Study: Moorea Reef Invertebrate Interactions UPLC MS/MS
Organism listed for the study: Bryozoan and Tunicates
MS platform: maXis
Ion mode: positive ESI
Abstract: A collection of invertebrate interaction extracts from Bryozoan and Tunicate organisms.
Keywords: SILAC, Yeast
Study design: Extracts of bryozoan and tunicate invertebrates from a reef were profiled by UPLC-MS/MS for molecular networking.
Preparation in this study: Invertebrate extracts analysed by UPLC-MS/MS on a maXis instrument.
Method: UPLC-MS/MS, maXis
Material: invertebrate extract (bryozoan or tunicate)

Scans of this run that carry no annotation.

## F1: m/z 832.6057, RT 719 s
(158.965, 60%)
(184.070, 37%)
(226.955, 70%)
(323.178, 51%)
(337.156, 35%)
(362.925, 56%)
(366.907, 40%)
(422.886, 43%)
(430.908, 100%)
(463.881, 39%)
(571.851, 36%)
(651.468, 39%)
(728.800, 39%)
(832.603, 55%)

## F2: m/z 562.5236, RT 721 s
(135.019, 15%)
(158.964, 50%)
(160.971, 10%)
(161.089, 10%)
(216.923, 16%)
(226.951, 100%)
(229.768, 12%)
(241.210, 10%)
(279.154, 10%)
(294.938, 13%)
(362.281, 12%)
(456.385, 11%)
(515.314, 9%)
(562.520, 74%)

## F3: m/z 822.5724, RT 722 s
(184.068, 62%)
(226.950, 100%)
(257.247, 35%)
(279.081, 37%)
(413.071, 40%)
(430.917, 41%)
(663.521, 39%)
(691.509, 40%)
(755.507, 55%)
(757.508, 34%)
(762.505, 43%)
(792.031, 34%)
(804.553, 60%)
(812.577, 35%)

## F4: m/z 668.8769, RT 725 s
(158.965, 30%)
(226.950, 100%)
(228.952, 26%)
(378.275, 22%)
(379.262, 20%)
(430.911, 41%)
(465.433, 20%)
(507.865, 22%)
(525.472, 22%)
(566.894, 33%)
(599.137, 24%)
(634.879, 20%)
(660.909, 21%)
(666.637, 89%)

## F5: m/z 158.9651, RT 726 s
(145.075, 100%)
(148.191, 14%)

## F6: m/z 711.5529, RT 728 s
(90.984, 23%)
(147.117, 35%)
(158.967, 27%)
(226.950, 37%)
(312.937, 23%)
(362.924, 24%)
(375.259, 24%)
(392.281, 24%)
(556.509, 100%)
(557.512, 61%)
(587.866, 24%)
(678.402, 21%)
(709.445, 22%)
(709.698, 31%)

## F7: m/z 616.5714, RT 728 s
(112.078, 48%)
(142.138, 48%)
(146.097, 54%)
(158.961, 100%)
(163.151, 66%)
(165.087, 46%)
(270.976, 45%)
(305.172, 49%)
(307.183, 44%)
(310.301, 48%)
(340.355, 46%)
(468.665, 43%)
(527.407, 44%)
(613.538, 72%)

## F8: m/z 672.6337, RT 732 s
(104.104, 32%)
(158.962, 45%)
(226.950, 99%)
(265.959, 32%)
(291.075, 31%)
(294.933, 31%)
(307.253, 31%)
(354.899, 32%)
(362.929, 41%)
(434.889, 32%)
(502.874, 33%)
(520.506, 50%)
(583.587, 34%)
(672.624, 100%)

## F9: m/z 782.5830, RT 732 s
(184.074, 53%)
(226.950, 100%)
(254.913, 32%)
(270.989, 32%)
(289.222, 30%)
(405.299, 50%)
(406.303, 35%)
(430.922, 43%)
(444.862, 34%)
(463.203, 34%)
(485.270, 40%)
(515.883, 34%)
(566.891, 43%)
(638.867, 31%)

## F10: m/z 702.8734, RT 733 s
(158.960, 11%)
(193.085, 4%)
(215.773, 4%)
(226.951, 100%)
(294.938, 18%)
(322.235, 4%)
(362.926, 33%)
(363.929, 6%)
(415.252, 4%)
(430.913, 9%)
(431.908, 4%)
(433.306, 4%)
(500.946, 4%)
(700.626, 4%)

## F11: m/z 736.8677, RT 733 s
(97.961, 21%)
(130.159, 20%)
(198.961, 24%)
(226.951, 100%)
(430.909, 29%)
(498.909, 36%)
(566.894, 44%)
(667.514, 34%)
(681.520, 24%)
(702.871, 27%)
(733.533, 26%)
(733.597, 22%)
(734.512, 30%)
(734.551, 30%)

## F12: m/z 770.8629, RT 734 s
(158.964, 9%)
(216.926, 5%)
(226.952, 100%)
(294.942, 5%)
(362.926, 38%)
(430.915, 41%)
(431.923, 8%)
(498.904, 12%)
(577.368, 5%)
(617.612, 5%)
(701.507, 9%)
(707.561, 6%)
(768.653, 6%)
(768.734, 5%)

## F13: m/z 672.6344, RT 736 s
(158.967, 42%)
(226.951, 61%)
(235.129, 29%)
(315.169, 24%)
(339.706, 25%)
(362.923, 29%)
(375.278, 26%)
(430.297, 37%)
(430.945, 26%)
(477.716, 23%)
(498.904, 35%)
(520.507, 36%)
(657.543, 26%)
(672.626, 100%)

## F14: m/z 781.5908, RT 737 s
(158.961, 55%)
(191.144, 38%)
(226.950, 100%)
(235.172, 33%)
(280.298, 31%)
(374.227, 31%)
(387.286, 52%)
(405.303, 71%)
(406.297, 35%)
(433.144, 31%)
(497.281, 35%)
(525.334, 31%)
(723.502, 34%)
(778.543, 36%)

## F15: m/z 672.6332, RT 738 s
(226.951, 100%)
(227.955, 42%)
(268.960, 32%)
(294.936, 36%)
(336.291, 31%)
(401.274, 37%)
(447.370, 32%)
(500.464, 34%)
(503.490, 31%)
(586.512, 30%)
(605.477, 31%)
(669.436, 38%)
(669.634, 58%)
(670.417, 31%)

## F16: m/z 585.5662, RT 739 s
(123.041, 49%)
(158.964, 71%)
(242.929, 84%)
(243.958, 39%)
(267.101, 44%)
(283.263, 44%)
(297.048, 39%)
(311.298, 77%)
(330.217, 46%)
(453.267, 44%)
(562.327, 42%)
(583.389, 100%)
(583.547, 52%)
(585.562, 93%)

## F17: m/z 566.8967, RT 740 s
(158.963, 45%)
(223.225, 5%)
(226.952, 100%)
(227.958, 14%)
(283.263, 4%)
(284.282, 8%)
(295.145, 4%)
(298.916, 5%)
(311.299, 5%)
(321.179, 4%)
(356.415, 5%)
(362.911, 5%)
(434.888, 4%)
(533.662, 4%)

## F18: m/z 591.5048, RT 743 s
(118.883, 14%)
(193.116, 12%)
(226.945, 40%)
(233.142, 13%)
(262.267, 12%)
(311.302, 15%)
(312.331, 13%)
(385.180, 12%)
(430.999, 13%)
(495.910, 14%)
(516.372, 14%)
(568.513, 13%)
(589.556, 14%)
(591.497, 100%)

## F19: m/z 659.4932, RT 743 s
(124.160, 23%)
(205.994, 16%)
(254.143, 16%)
(255.251, 27%)
(263.254, 19%)
(301.214, 17%)
(311.283, 17%)
(518.489, 35%)
(519.492, 48%)
(591.496, 96%)
(592.496, 100%)
(613.418, 16%)
(656.524, 16%)
(656.603, 30%)

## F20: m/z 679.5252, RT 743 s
(137.056, 43%)
(162.029, 37%)
(167.069, 37%)
(209.192, 36%)
(226.951, 79%)
(237.107, 36%)
(241.189, 48%)
(256.272, 41%)
(268.964, 38%)
(270.977, 100%)
(423.312, 34%)
(430.916, 40%)
(542.496, 53%)
(674.529, 39%)

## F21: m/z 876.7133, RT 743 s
(119.089, 23%)
(158.966, 28%)
(181.119, 27%)
(226.951, 100%)
(253.189, 38%)
(310.971, 22%)
(362.936, 34%)
(369.323, 26%)
(381.267, 28%)
(396.873, 25%)
(430.915, 22%)
(440.347, 33%)
(501.354, 36%)
(592.427, 31%)

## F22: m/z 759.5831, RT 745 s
(167.120, 70%)
(193.138, 70%)
(205.041, 61%)
(226.945, 100%)
(336.930, 68%)
(345.172, 55%)
(352.914, 62%)
(368.329, 55%)
(558.874, 61%)
(670.711, 55%)
(702.363, 57%)
(728.515, 56%)
(757.557, 57%)
(757.591, 82%)

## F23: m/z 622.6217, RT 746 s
(158.963, 28%)
(158.980, 26%)
(216.924, 25%)
(226.953, 54%)
(242.186, 23%)
(280.997, 25%)
(298.928, 26%)
(311.292, 100%)
(338.347, 44%)
(592.576, 25%)
(619.351, 28%)
(619.527, 24%)
(620.361, 28%)
(620.589, 34%)

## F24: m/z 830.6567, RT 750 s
(148.007, 28%)
(263.117, 41%)
(265.173, 30%)
(352.898, 29%)
(420.876, 41%)
(422.873, 27%)
(488.862, 31%)
(624.838, 34%)
(693.559, 31%)
(759.576, 100%)
(760.579, 37%)
(762.573, 33%)
(826.747, 27%)
(827.722, 27%)

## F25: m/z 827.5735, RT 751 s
(226.953, 100%)
(259.010, 44%)
(298.918, 43%)
(352.894, 65%)
(419.281, 45%)
(420.884, 63%)
(430.908, 49%)
(563.382, 44%)
(582.966, 47%)
(591.499, 69%)
(759.574, 94%)
(759.614, 48%)
(760.585, 57%)
(805.563, 51%)

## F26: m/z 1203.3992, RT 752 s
(226.950, 43%)
(294.928, 16%)
(302.809, 19%)
(307.137, 16%)
(362.925, 53%)
(430.907, 41%)
(435.036, 17%)
(498.899, 100%)
(499.905, 24%)
(519.261, 16%)
(566.887, 38%)
(634.887, 22%)
(635.893, 17%)
(1025.468, 17%)

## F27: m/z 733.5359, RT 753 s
(107.900, 20%)
(158.962, 35%)
(226.953, 100%)
(253.069, 35%)
(290.299, 18%)
(362.928, 42%)
(387.302, 20%)
(430.916, 19%)
(498.935, 18%)
(566.894, 28%)
(578.494, 31%)
(579.505, 26%)
(677.466, 25%)
(733.525, 39%)

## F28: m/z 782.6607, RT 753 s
(96.893, 50%)
(111.047, 60%)
(132.986, 50%)
(207.068, 49%)
(213.006, 48%)
(226.954, 100%)
(227.969, 49%)
(271.080, 94%)
(272.088, 50%)
(378.267, 49%)
(405.295, 86%)
(407.300, 78%)
(685.544, 56%)
(779.515, 53%)

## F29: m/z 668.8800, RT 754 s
(158.962, 33%)
(226.952, 100%)
(241.844, 18%)
(242.940, 21%)
(260.951, 19%)
(283.263, 21%)
(329.238, 18%)
(432.921, 18%)
(463.217, 23%)
(500.483, 26%)
(524.466, 22%)
(666.263, 25%)
(666.582, 20%)
(666.642, 73%)

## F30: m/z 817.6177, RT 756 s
(158.959, 50%)
(169.109, 53%)
(184.070, 62%)
(193.083, 45%)
(210.099, 50%)
(226.953, 100%)
(257.263, 45%)
(270.975, 91%)
(362.929, 56%)
(392.944, 57%)
(420.306, 53%)
(804.528, 46%)
(814.722, 81%)
(815.558, 45%)

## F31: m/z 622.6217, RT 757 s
(151.152, 31%)
(205.052, 36%)
(216.919, 37%)
(226.953, 61%)
(227.950, 34%)
(232.225, 34%)
(270.980, 36%)
(311.292, 100%)
(313.310, 36%)
(338.346, 43%)
(437.064, 34%)
(554.823, 39%)
(592.369, 34%)
(619.369, 39%)

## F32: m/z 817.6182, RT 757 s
(184.066, 58%)
(226.949, 100%)
(256.255, 66%)
(259.228, 65%)
(270.983, 56%)
(294.933, 56%)
(400.375, 61%)
(410.857, 68%)
(413.134, 80%)
(473.928, 63%)
(498.910, 58%)
(524.857, 56%)
(804.543, 86%)
(815.747, 59%)

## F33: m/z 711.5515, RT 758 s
(147.113, 28%)
(226.950, 43%)
(242.927, 31%)
(437.841, 30%)
(467.024, 31%)
(499.898, 30%)
(524.387, 30%)
(538.488, 58%)
(556.505, 100%)
(557.505, 62%)
(558.513, 36%)
(559.540, 30%)
(649.350, 28%)
(664.472, 38%)

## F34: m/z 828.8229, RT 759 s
(158.962, 39%)
(226.949, 100%)
(270.982, 24%)
(305.282, 31%)
(352.897, 38%)
(362.927, 42%)
(420.875, 37%)
(420.928, 24%)
(422.884, 42%)
(430.909, 29%)
(641.143, 28%)
(762.605, 23%)
(825.671, 35%)
(826.710, 42%)

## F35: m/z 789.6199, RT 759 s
(188.972, 44%)
(194.134, 44%)
(226.952, 100%)
(230.253, 40%)
(242.939, 36%)
(311.879, 48%)
(320.259, 46%)
(362.922, 43%)
(430.902, 56%)
(447.906, 38%)
(560.830, 37%)
(594.863, 40%)
(652.555, 60%)
(719.508, 51%)

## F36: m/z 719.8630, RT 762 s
(158.965, 99%)
(184.075, 48%)
(197.133, 57%)
(226.952, 79%)
(242.921, 67%)
(243.939, 88%)
(245.171, 58%)
(270.977, 48%)
(294.935, 64%)
(378.275, 80%)
(491.446, 53%)
(652.570, 100%)
(653.586, 52%)
(662.449, 54%)

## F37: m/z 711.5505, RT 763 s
(177.160, 50%)
(226.950, 100%)
(232.899, 25%)
(255.208, 24%)
(271.252, 24%)
(308.290, 27%)
(375.321, 24%)
(430.925, 30%)
(437.190, 29%)
(538.492, 26%)
(556.508, 73%)
(556.551, 25%)
(574.501, 25%)
(640.494, 27%)

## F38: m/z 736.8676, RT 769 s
(158.968, 54%)
(226.949, 100%)
(227.776, 42%)
(295.948, 42%)
(362.922, 76%)
(533.220, 43%)
(566.889, 47%)
(578.500, 42%)
(591.503, 40%)
(634.879, 44%)
(672.520, 44%)
(702.883, 52%)
(733.524, 71%)
(734.520, 57%)

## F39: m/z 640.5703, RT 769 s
(90.974, 17%)
(102.989, 21%)
(226.950, 17%)
(226.958, 21%)
(301.215, 23%)
(362.919, 18%)
(371.190, 17%)
(404.253, 20%)
(420.872, 16%)
(430.905, 17%)
(492.381, 17%)
(506.776, 16%)
(638.602, 16%)
(640.564, 100%)

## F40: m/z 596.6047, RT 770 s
(158.964, 25%)
(181.103, 25%)
(226.951, 46%)
(268.327, 22%)
(283.259, 21%)
(284.311, 26%)
(311.295, 44%)
(312.241, 20%)
(312.290, 21%)
(312.324, 100%)
(313.325, 59%)
(314.332, 22%)
(431.742, 21%)
(593.519, 20%)

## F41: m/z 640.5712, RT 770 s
(149.066, 18%)
(158.959, 18%)
(163.034, 18%)
(226.952, 14%)
(242.924, 18%)
(311.285, 18%)
(326.303, 19%)
(328.311, 15%)
(329.241, 17%)
(359.896, 20%)
(370.994, 15%)
(503.400, 18%)
(637.973, 16%)
(640.563, 100%)

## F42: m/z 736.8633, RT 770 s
(120.976, 43%)
(212.049, 33%)
(226.951, 100%)
(294.942, 40%)
(362.928, 74%)
(421.790, 35%)
(430.910, 67%)
(464.883, 37%)
(470.954, 37%)
(634.875, 36%)
(692.153, 34%)
(702.874, 49%)
(733.522, 49%)
(734.518, 46%)

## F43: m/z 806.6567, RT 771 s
(146.949, 23%)
(148.989, 26%)
(158.963, 76%)
(175.015, 21%)
(226.951, 100%)
(266.968, 26%)
(362.927, 63%)
(430.918, 65%)
(431.912, 26%)
(566.883, 33%)
(591.504, 22%)
(740.601, 23%)
(803.688, 21%)
(806.652, 22%)

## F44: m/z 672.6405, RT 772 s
(129.987, 47%)
(153.056, 52%)
(158.965, 100%)
(226.954, 92%)
(242.921, 46%)
(344.969, 47%)
(362.924, 53%)
(363.168, 47%)
(431.866, 48%)
(500.843, 68%)
(502.496, 49%)
(520.542, 58%)
(669.651, 74%)
(670.948, 56%)

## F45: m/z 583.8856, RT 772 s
(158.966, 29%)
(226.949, 78%)
(242.925, 100%)
(244.922, 27%)
(254.251, 35%)
(263.156, 30%)
(292.156, 30%)
(311.288, 38%)
(315.123, 33%)
(315.194, 27%)
(341.193, 33%)
(362.934, 24%)
(569.490, 24%)
(582.305, 27%)

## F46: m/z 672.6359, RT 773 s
(158.959, 27%)
(200.950, 20%)
(226.951, 56%)
(294.179, 18%)
(294.935, 19%)
(311.933, 19%)
(399.202, 19%)
(430.907, 20%)
(502.541, 20%)
(507.256, 19%)
(534.480, 22%)
(605.511, 21%)
(607.443, 17%)
(672.631, 100%)

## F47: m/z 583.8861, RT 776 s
(106.951, 36%)
(158.961, 90%)
(226.957, 100%)
(227.951, 71%)
(242.934, 33%)
(243.931, 34%)
(309.035, 40%)
(311.292, 53%)
(395.057, 33%)
(407.283, 43%)
(425.333, 34%)
(473.238, 44%)
(581.355, 33%)
(583.887, 43%)

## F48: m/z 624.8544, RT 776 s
(158.959, 43%)
(216.923, 55%)
(226.954, 100%)
(230.928, 41%)
(231.924, 31%)
(237.144, 31%)
(311.297, 33%)
(340.353, 32%)
(385.158, 34%)
(406.902, 34%)
(424.025, 31%)
(560.495, 32%)
(622.422, 39%)
(622.620, 69%)

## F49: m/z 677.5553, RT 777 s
(200.952, 28%)
(226.958, 77%)
(264.268, 44%)
(270.981, 29%)
(362.934, 42%)
(438.248, 29%)
(454.356, 41%)
(455.354, 28%)
(502.504, 70%)
(503.501, 34%)
(520.513, 56%)
(521.509, 76%)
(675.531, 34%)
(677.547, 100%)

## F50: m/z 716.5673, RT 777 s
(144.869, 36%)
(154.144, 39%)
(226.953, 90%)
(242.928, 45%)
(243.940, 100%)
(265.252, 30%)
(273.214, 38%)
(295.313, 40%)
(325.275, 84%)
(339.290, 92%)
(379.934, 37%)
(412.356, 33%)
(498.905, 34%)
(558.555, 31%)

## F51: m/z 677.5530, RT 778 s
(144.042, 16%)
(158.968, 16%)
(215.136, 15%)
(226.950, 37%)
(299.187, 14%)
(337.032, 19%)
(362.930, 36%)
(368.302, 25%)
(514.488, 15%)
(520.510, 19%)
(542.494, 29%)
(543.491, 21%)
(588.831, 19%)
(677.550, 100%)

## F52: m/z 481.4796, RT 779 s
(90.908, 42%)
(125.052, 39%)
(158.965, 42%)
(207.108, 45%)
(221.114, 40%)
(226.072, 31%)
(230.924, 36%)
(240.233, 100%)
(242.247, 62%)
(242.280, 50%)
(243.248, 59%)
(268.308, 40%)
(270.276, 38%)
(280.998, 44%)

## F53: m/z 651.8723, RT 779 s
(149.130, 25%)
(169.082, 30%)
(180.186, 32%)
(226.950, 100%)
(242.927, 48%)
(243.939, 82%)
(264.272, 56%)
(305.248, 27%)
(308.911, 32%)
(310.925, 24%)
(370.382, 24%)
(393.318, 24%)
(400.888, 26%)
(517.479, 25%)

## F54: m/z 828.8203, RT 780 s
(184.071, 46%)
(226.952, 100%)
(287.200, 62%)
(352.893, 73%)
(355.075, 46%)
(420.891, 100%)
(430.912, 66%)
(624.859, 45%)
(694.607, 51%)
(706.840, 62%)
(754.445, 47%)
(760.503, 53%)
(809.562, 50%)
(825.698, 57%)

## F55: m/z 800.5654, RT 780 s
(158.961, 21%)
(184.071, 34%)
(226.950, 100%)
(238.779, 23%)
(325.050, 23%)
(362.933, 21%)
(362.974, 21%)
(430.916, 23%)
(476.204, 22%)
(578.586, 30%)
(732.595, 27%)
(797.730, 22%)
(798.520, 24%)
(800.555, 23%)

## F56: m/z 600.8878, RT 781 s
(115.078, 17%)
(158.965, 35%)
(175.149, 28%)
(226.949, 100%)
(264.948, 26%)
(331.129, 17%)
(362.926, 70%)
(364.945, 16%)
(430.915, 62%)
(435.898, 15%)
(597.593, 30%)
(597.644, 18%)
(598.408, 19%)
(598.606, 31%)

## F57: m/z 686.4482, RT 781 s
(120.965, 24%)
(158.962, 22%)
(163.179, 24%)
(164.005, 38%)
(226.952, 36%)
(344.091, 22%)
(388.286, 22%)
(418.050, 23%)
(418.115, 22%)
(526.496, 23%)
(545.448, 27%)
(545.481, 28%)
(643.425, 24%)
(686.441, 100%)

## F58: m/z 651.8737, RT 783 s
(158.960, 55%)
(167.066, 28%)
(193.215, 28%)
(226.951, 100%)
(243.939, 57%)
(257.170, 32%)
(310.992, 30%)
(311.285, 36%)
(449.291, 28%)
(465.265, 35%)
(529.434, 31%)
(545.308, 30%)
(648.603, 35%)
(649.383, 34%)

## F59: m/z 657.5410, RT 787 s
(140.043, 17%)
(158.965, 31%)
(226.949, 46%)
(227.950, 19%)
(252.961, 14%)
(262.251, 45%)
(366.900, 15%)
(500.483, 88%)
(501.480, 30%)
(518.495, 100%)
(518.583, 19%)
(519.493, 64%)
(520.503, 15%)
(533.528, 14%)

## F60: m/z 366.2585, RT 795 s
(107.084, 59%)
(109.104, 63%)
(121.101, 52%)
(214.026, 82%)
(232.928, 100%)
(235.883, 56%)
(237.873, 59%)
(250.954, 63%)
(264.158, 63%)
(299.893, 63%)
(301.224, 60%)
(329.968, 59%)
(339.234, 65%)
(357.870, 70%)

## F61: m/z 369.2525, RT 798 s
(158.931, 80%)
(196.000, 100%)
(209.966, 57%)
(214.014, 66%)
(227.972, 70%)
(230.961, 52%)
(232.923, 89%)
(268.924, 52%)
(278.875, 57%)
(293.838, 54%)
(319.179, 53%)
(330.832, 56%)
(348.276, 59%)
(349.699, 53%)

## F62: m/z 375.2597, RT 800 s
(102.050, 42%)
(136.931, 100%)
(172.947, 79%)
(175.976, 49%)
(177.992, 45%)
(216.085, 42%)
(256.268, 42%)
(263.160, 46%)
(264.269, 83%)
(283.350, 45%)
(294.834, 44%)
(295.203, 42%)
(322.931, 43%)
(366.145, 45%)

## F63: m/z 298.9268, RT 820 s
(135.125, 40%)
(176.944, 44%)
(180.218, 58%)
(195.000, 47%)
(212.918, 43%)
(230.935, 42%)
(239.911, 50%)
(245.956, 48%)
(250.944, 48%)
(253.930, 43%)
(254.965, 47%)
(257.237, 100%)
(278.905, 61%)
(279.220, 56%)

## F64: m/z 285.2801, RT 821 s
(133.066, 54%)
(147.915, 56%)
(165.947, 60%)
(174.983, 61%)
(197.907, 58%)
(198.930, 56%)
(208.976, 57%)
(216.946, 64%)
(228.925, 100%)
(244.942, 71%)
(248.944, 58%)
(259.949, 71%)
(260.919, 56%)
(269.917, 78%)

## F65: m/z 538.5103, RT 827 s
(135.053, 32%)
(166.976, 32%)
(392.845, 30%)
(406.174, 38%)
(429.373, 32%)
(432.912, 35%)
(442.504, 35%)
(451.494, 66%)
(451.976, 30%)
(480.470, 96%)
(498.492, 60%)
(498.655, 32%)
(499.246, 41%)
(507.495, 100%)
